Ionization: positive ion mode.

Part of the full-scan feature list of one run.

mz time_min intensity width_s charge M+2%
159.972 11.24 1.0e1 4 - -
110.520 11.24 7.9e0 3 - -
542.334 11.25 2.2e1 4 - -
128.953 11.26 3.5e1 6 - -
412.217 11.26 2.1e1 4 - -
201.009 11.26 1.0e1 5 - -
452.253 11.27 3.6e1 7 1 -
113.967 11.28 5.6e1 20 - -
125.971 11.28 8.1e0 4 - -
523.363 11.29 2.3e1 4 - -
186.967 11.30 4.2e1 4 - -
581.299 11.31 3.1e1 6 - -
130.970 11.31 2.8e1 4 - -
140.997 11.31 2.5e1 5 - -
112.520 11.31 2.0e1 6 - -
562.285 11.31 1.5e1 5 - -
622.255 11.32 1.2e1 4 - -
303.890 11.32 7.1e0 2 - -
241.892 11.33 2.4e1 11 - -
158.004 11.33 1.5e1 3 - -
596.313 11.34 4.6e1 3 - -
637.217 11.34 4.3e1 6 - -
498.327 11.34 1.5e1 4 - -
128.956 11.35 3.1e1 18 - -
102.091 11.35 8.1e0 5 - -
634.223 11.36 3.5e1 6 - -
532.352 11.36 2.4e1 4 - -
261.228 11.37 3.7e1 7 - -
537.311 11.37 3.5e1 7 - -
568.243 11.37 2.0e1 9 - -
497.320 11.38 5.4e1 7 - -
143.962 11.38 2.7e1 14 - -
569.243 11.38 1.6e1 5 - -
279.238 11.38 1.0e1 4 - -
110.021 11.39 4.2e1 31 - -
130.968 11.40 2.5e1 9 - -
101.071 11.41 1.7e1 9 - -
159.970 11.42 1.1e1 4 - -
100.960 11.42 7.1e0 4 - -
337.278 11.45 2.2e1 4 - -
460.293 11.45 2.0e1 3 - -
140.994 11.45 1.9e1 5 - -
145.957 11.45 1.5e1 5 - -
139.018 11.48 8.9e0 4 - -
560.190 11.48 2.3e1 8 - -
467.129 11.48 1.3e1 4 - -
443.189 11.48 1.1e1 3 - -
138.978 11.49 1.1e1 5 - -
527.244 11.50 2.8e1 4 - -
529.269 11.50 2.7e1 5 - -
559.182 11.51 2.5e1 4 - -
619.264 11.51 1.3e1 5 - -
505.260 11.52 3.4e1 3 - -
259.208 11.52 3.1e1 6 - -
558.174 11.52 2.7e1 5 - -
508.282 11.52 2.1e1 5 - -
113.020 11.52 1.7e1 7 - -
563.198 11.53 2.7e1 3 - -
1011.531 11.53 1.1e1 6 - -
137.978 11.53 9.1e0 7 - -
117.964 11.53 1.7e1 4 - -
565.210 11.53 8.2e0 4 - -
186.961 11.54 3.0e1 5 - -
452.243 11.54 2.8e1 4 - -
490.291 11.55 1.3e1 4 - -
102.095 11.55 9.1e0 8 - -
560.391 11.56 2.4e1 3 - -
538.315 11.57 2.1e1 4 - -
581.296 11.57 1.0e1 3 - -
300.976 11.57 9.1e0 3 - -
309.055 11.57 7.4e0 2 - -
354.283 11.58 4.6e1 4 - -
489.257 11.58 2.6e1 2 - -
101.508 11.58 8.1e0 8 - -
261.228 11.59 3.9e1 9 - -
111.522 11.59 3.0e1 49 - -
635.216 11.60 2.7e1 7 - -
287.126 11.60 1.0e1 5 - -
633.210 11.61 2.6e1 5 - -
112.520 11.61 2.3e1 16 - -
128.953 11.62 2.9e1 3 - -
130.968 11.62 2.3e1 4 - -
258.890 11.62 1.3e1 4 - -
262.229 11.62 8.1e0 4 - -
158.007 11.63 9.5e0 5 - -
241.889 11.64 2.3e1 8 - -
637.210 11.64 1.6e1 5 - -
145.948 11.64 1.4e1 6 - -
568.242 11.64 2.5e1 4 - -
144.990 11.64 1.2e1 4 - -
309.217 11.64 8.3e0 2 - -
186.964 11.66 3.8e1 3 - -
100.014 11.66 1.4e1 24 - -
184.993 11.67 2.8e1 5 - -
580.314 11.67 2.2e1 4 - -
165.990 11.67 1.3e1 6 - -
140.996 11.69 2.3e1 14 - -
520.348 11.69 1.6e1 4 - -
650.223 11.69 1.5e1 8 - -
653.237 11.70 1.7e1 4 - -
223.998 11.70 9.1e0 5 - -
113.967 11.72 5.6e1 71 - -
139.991 11.72 4.8e1 16 - -
651.213 11.72 1.6e1 4 - -
117.962 11.72 1.3e1 11 - -
111.521 11.73 3.7e1 16 - -
143.964 11.73 3.3e1 21 - -
169.981 11.74 8.5e0 4 - -
338.288 11.75 3.3e1 6 - -
110.020 11.75 5.1e1 41 - -
182.975 11.76 1.9e1 5 - -
100.013 11.77 1.7e1 12 - -
523.289 11.78 1.7e1 4 - -
454.303 11.79 1.5e1 5 - -
101.011 11.81 9.1e0 4 - -
335.163 11.81 1.4e1 4 - -
523.279 11.81 1.2e1 5 - -
497.353 11.81 1.0e1 4 - -
213.892 11.81 8.3e0 4 - -
145.959 11.83 1.6e1 8 - -
101.507 11.83 8.1e0 6 - -
454.311 11.85 9.1e0 4 - -
149.949 11.85 8.1e0 3 - -
110.522 11.85 7.8e0 9 - -
101.076 11.86 9.9e0 6 - -
241.888 11.87 2.7e1 12 - -
111.983 11.87 1.2e1 7 - -
114.970 11.87 8.1e0 7 - -
748.550 11.88 1.1e1 8 - -
102.094 11.89 9.1e0 9 - -
496.349 11.90 4.7e1 8 - -
130.969 11.90 3.1e1 2 - -
139.991 11.91 5.1e1 8 - -
115.966 11.91 3.2e1 15 - -
154.997 11.91 2.1e1 9 - -
154.970 11.92 1.2e1 4 - -
599.444 11.92 8.1e0 5 - -
284.915 11.92 9.1e0 4 - -
489.273 11.93 4.8e1 3 - -
128.954 11.93 2.9e1 11 - -
336.267 11.94 3.0e1 4 - -
261.224 11.94 2.3e1 5 - -
471.258 11.94 2.2e1 5 - -
660.496 11.94 1.3e1 5 - -
415.232 11.95 2.8e1 5 - -
433.238 11.96 4.9e1 5 - -
139.993 11.96 4.5e1 5 - -
140.951 11.96 8.3e0 4 - -
572.445 11.97 2.8e1 6 - -
437.342 11.97 7.1e0 4 - -
284.918 11.98 1.1e1 3 - -
201.015 11.98 8.8e0 4 - -
143.966 11.99 3.6e1 6 - -
113.018 11.99 2.3e1 27 - -
130.974 11.99 1.9e1 3 - -
117.963 11.99 1.2e1 3 - -
241.888 12.00 2.4e1 4 - -
468.393 12.01 4.0e1 4 - -
137.965 12.01 1.0e1 6 - -
438.381 12.01 8.1e0 5 - -
512.415 12.02 1.7e1 4 - -
138.988 12.02 1.2e1 7 - -
142.964 12.02 1.2e1 2 - -
126.970 12.02 8.1e0 5 - -
528.419 12.02 4.3e1 9 - -
533.379 12.02 1.4e1 7 - -
154.967 12.02 1.4e1 6 - -
469.402 12.02 1.2e1 3 - -
112.957 12.02 9.1e0 7 - -
101.067 12.02 8.1e0 4 - -
485.387 12.03 2.6e1 4 - -
336.307 12.04 5.1e1 5 - -
402.297 12.04 2.1e1 5 - -
156.987 12.04 1.1e1 5 - -
124.954 12.04 9.1e0 4 - -
396.336 12.05 5.8e1 7 - -
423.338 12.05 3.8e1 10 - -
313.245 12.05 3.8e1 9 - -
115.969 12.05 3.0e1 14 - -
468.400 12.06 3.2e1 3 - -
436.283 12.06 7.8e0 4 - -
291.257 12.07 3.7e1 7 - -
140.999 12.08 2.5e1 13 - -
425.373 12.08 1.4e1 6 - -
349.301 12.08 2.1e1 13 - -
433.248 12.08 1.6e1 5 - -
411.352 12.08 1.2e1 7 - -
223.997 12.09 1.5e1 4 - -
138.979 12.09 1.2e1 3 - -
158.967 12.10 4.9e1 6 - -
142.988 12.10 1.1e1 8 - -
456.297 12.10 9.1e0 4 - -
169.982 12.10 8.1e0 6 - -
124.963 12.10 7.1e0 7 - -
455.303 12.11 3.4e1 4 - -
102.091 12.11 1.1e1 5 - -
101.006 12.11 9.1e0 4 - -
242.904 12.11 8.1e0 5 - -
424.378 12.12 3.6e1 4 - -
100.014 12.12 1.4e1 10 - -
184.992 12.13 3.4e1 3 - -
101.075 12.13 1.3e1 11 - -
498.366 12.15 4.3e1 4 - -
480.327 12.17 1.7e1 5 - -
327.254 12.17 1.2e1 3 - -
128.954 12.18 2.6e1 10 - -
101.510 12.18 1.0e1 4 - -
163.996 12.18 8.1e0 4 - -
139.991 12.19 5.6e1 20 - -
424.359 12.19 1.4e1 3 - -
156.987 12.19 1.3e1 3 - -
241.889 12.19 2.3e1 8 - -
145.953 12.20 1.9e1 4 - -
415.315 12.21 1.4e1 6 - -
415.233 12.21 1.0e1 4 - -
393.322 12.22 1.2e1 6 - -
256.923 12.24 8.1e0 5 - -
115.967 12.25 2.8e1 7 - -
144.990 12.25 1.2e1 5 - -
101.010 12.26 8.0e0 9 - -
115.970 12.27 3.3e1 10 - -
125.973 12.27 9.1e0 8 - -
306.891 12.27 8.1e0 3 - -
102.091 12.27 7.9e0 4 - -
101.512 12.28 1.4e1 5 - -
101.074 12.28 1.1e1 4 - -
523.360 12.29 3.6e1 4 - -
154.966 12.29 1.2e1 5 - -
111.983 12.29 1.1e1 6 - -
114.972 12.29 8.1e0 3 - -
159.968 12.29 7.1e0 6 - -
141.960 12.30 5.9e1 6 - -
130.967 12.30 1.6e1 4 - -
100.015 12.30 1.6e1 5 - -
112.962 12.30 8.1e0 7 - -
149.957 12.32 9.1e0 3 - -
147.956 12.32 7.1e0 5 - -
223.990 12.33 1.3e1 6 - -
184.988 12.34 3.8e1 29 - -
258.900 12.34 1.1e1 4 - -
496.326 12.34 7.1e0 4 - -
128.958 12.35 2.8e1 9 - -
101.069 12.35 1.5e1 9 - -
100.964 12.35 8.9e0 2 - -
101.508 12.36 1.0e1 9 - -
201.021 12.37 9.1e0 3 - -
243.891 12.38 2.5e1 5 - -
165.992 12.39 1.3e1 4 - -
126.965 12.39 9.1e0 5 - -
158.966 12.40 4.7e1 10 - -
241.886 12.40 2.8e1 7 - -
182.976 12.41 3.0e1 3 - -
144.987 12.41 1.0e1 6 - -
223.989 12.42 1.2e1 4 - -
101.510 12.42 1.1e1 4 - -
101.014 12.42 9.1e0 4 - -
335.264 12.43 4.9e1 9 - -
102.095 12.43 8.8e0 12 - -
480.313 12.44 1.3e1 6 - -
113.017 12.46 2.7e1 24 - -
243.888 12.46 2.5e1 6 - -
149.959 12.46 1.1e1 5 - -
178.995 12.46 1.1e1 5 - -
140.995 12.49 3.2e1 16 - -
130.973 12.49 1.9e1 5 - -
143.962 12.50 4.9e1 37 - -
154.996 12.50 2.4e1 5 - -
468.399 12.50 1.2e1 8 - -
169.978 12.50 1.1e1 4 - -
256.923 12.50 7.1e0 5 - -
184.989 12.51 3.8e1 4 - -
186.970 12.52 3.5e1 6 - -
523.365 12.52 2.7e1 8 - -
100.013 12.52 2.0e1 8 - -
130.967 12.52 1.4e1 4 - -
156.988 12.52 1.1e1 4 - -
125.971 12.53 9.1e0 3 - -
101.070 12.54 1.1e1 3 - -
111.522 12.55 4.1e1 39 - -
223.996 12.55 1.7e1 9 - -
301.148 12.55 9.1e0 5 - -
184.994 12.57 4.4e1 6 - -
145.963 12.57 1.7e1 6 - -
117.961 12.57 1.5e1 6 - -
101.011 12.57 1.0e1 3 - -
158.005 12.57 8.1e0 6 - -
125.964 12.60 7.1e0 2 - -
468.401 12.61 1.9e1 7 - -
517.375 12.61 1.1e1 4 - -
241.894 12.62 2.3e1 3 - -
512.436 12.62 1.6e1 3 - -
513.424 12.62 9.1e0 6 - -
145.959 12.63 2.1e1 10 - -
452.384 12.63 9.1e0 4 - -
141.001 12.64 3.1e1 8 - -
182.198 12.64 8.1e0 6 - -
128.952 12.65 1.7e1 4 - -
158.000 12.66 8.1e0 7 - -
140.959 12.67 1.2e1 9 - -
101.508 12.67 1.2e1 4 - -
125.970 12.67 1.0e1 4 - -
512.418 12.68 2.1e1 4 - -
142.996 12.68 1.6e1 4 - -
110.519 12.68 8.1e0 8 - -
100.013 12.70 1.7e1 4 - -
284.912 12.71 9.1e0 7 - -
112.958 12.72 8.1e0 4 - -
101.008 12.73 8.0e0 3 - -
158.968 12.74 3.9e1 3 - -
424.363 12.74 1.6e1 5 - -
101.074 12.75 1.8e1 7 - -
407.337 12.75 1.6e1 6 - -
178.993 12.75 1.1e1 9 - -
128.951 12.76 1.7e1 5 - -
165.990 12.76 1.6e1 5 - -
125.971 12.76 1.4e1 3 - -
112.970 12.76 1.2e1 5 - -
111.976 12.76 8.1e0 4 - -
128.956 12.78 2.4e1 9 - -
438.393 12.78 7.3e0 3 - -
158.963 12.79 3.9e1 4 - -
142.995 12.79 1.8e1 8 - -
473.352 12.79 1.5e1 4 - -
101.015 12.79 7.1e0 4 - -
139.993 12.80 5.8e1 5 - -
184.990 12.80 4.7e1 14 - -
394.354 12.80 1.2e1 6 - -
130.970 12.82 1.2e1 8 - -
114.019 12.82 9.1e0 4 - -
241.892 12.83 2.6e1 9 - -
165.987 12.83 1.9e1 5 - -
556.457 12.83 9.1e0 6 - -
114.016 12.83 8.1e0 4 - -
143.963 12.84 4.5e1 11 - -
100.015 12.84 1.7e1 6 - -
141.001 12.85 3.0e1 5 - -
141.964 12.85 6.1e1 6 - -
113.017 12.85 2.8e1 12 - -
117.964 12.85 1.3e1 4 - -
408.369 12.86 1.3e1 3 - -
101.510 12.87 1.2e1 11 - -
140.997 12.88 3.4e1 31 - -
137.969 12.88 1.5e1 8 - -
158.961 12.89 3.3e1 5 - -
473.361 12.89 8.9e0 3 - -
385.301 12.90 2.3e1 11 - -
429.325 12.90 2.2e1 6 - -
424.373 12.90 1.4e1 7 - -
128.952 12.91 1.5e1 10 - -
110.020 12.93 4.2e1 69 - -
101.071 12.93 1.2e1 3 - -
509.299 12.94 4.9e1 3 - -
243.894 12.95 2.4e1 3 - -
531.271 12.95 1.9e1 3 - -
363.313 12.95 1.6e1 6 - -
394.364 12.95 1.2e1 6 - -
565.222 12.95 1.9e1 3 - -
165.992 12.95 1.8e1 6 - -
567.207 12.96 1.0e1 3 - -
338.285 12.98 3.8e1 8 - -
182.976 12.98 3.6e1 5 - -
112.520 12.98 2.9e1 23 - -
408.376 12.98 1.4e1 4 - -
341.285 13.00 7.1e0 3 - -
531.277 13.01 2.0e1 3 - -
101.074 13.01 1.7e1 21 - -
111.525 13.01 4.2e1 4 - -
112.964 13.01 8.1e0 6 - -
243.890 13.02 2.8e1 5 - -
256.920 13.02 1.1e1 7 - -
165.989 13.03 1.6e1 3 - -
149.038 13.03 1.0e1 2 - -
114.019 13.03 9.1e0 4 - -
223.993 13.04 2.1e1 7 - -
165.994 13.04 1.7e1 4 - -
512.436 13.04 1.0e1 3 - -
124.958 13.04 9.1e0 4 - -
241.891 13.05 3.2e1 8 - -
142.989 13.05 1.3e1 3 - -
145.959 13.06 2.3e1 7 - -
138.980 13.06 1.4e1 7 - -
184.990 13.07 4.5e1 9 - -
113.016 13.07 3.2e1 11 - -
873.523 13.07 1.2e1 5 - -
340.366 13.07 9.5e0 6 - -
112.520 13.08 2.6e1 5 - -
114.018 13.08 1.5e1 5 - -
115.965 13.10 3.0e1 4 - -
341.268 13.10 9.1e0 4 - -
143.963 13.11 4.9e1 13 - -
243.894 13.11 3.0e1 5 - -
186.974 13.12 3.2e1 7 - -
245.880 13.12 1.2e1 4 - -
101.010 13.13 1.0e1 8 - -
141.961 13.15 5.0e1 9 1 -
158.965 13.15 3.1e1 12 - -
313.908 13.15 1.5e1 5 - -
117.962 13.15 1.3e1 10 - -
159.974 13.17 8.1e0 9 - -
101.068 13.18 1.1e1 5 - -
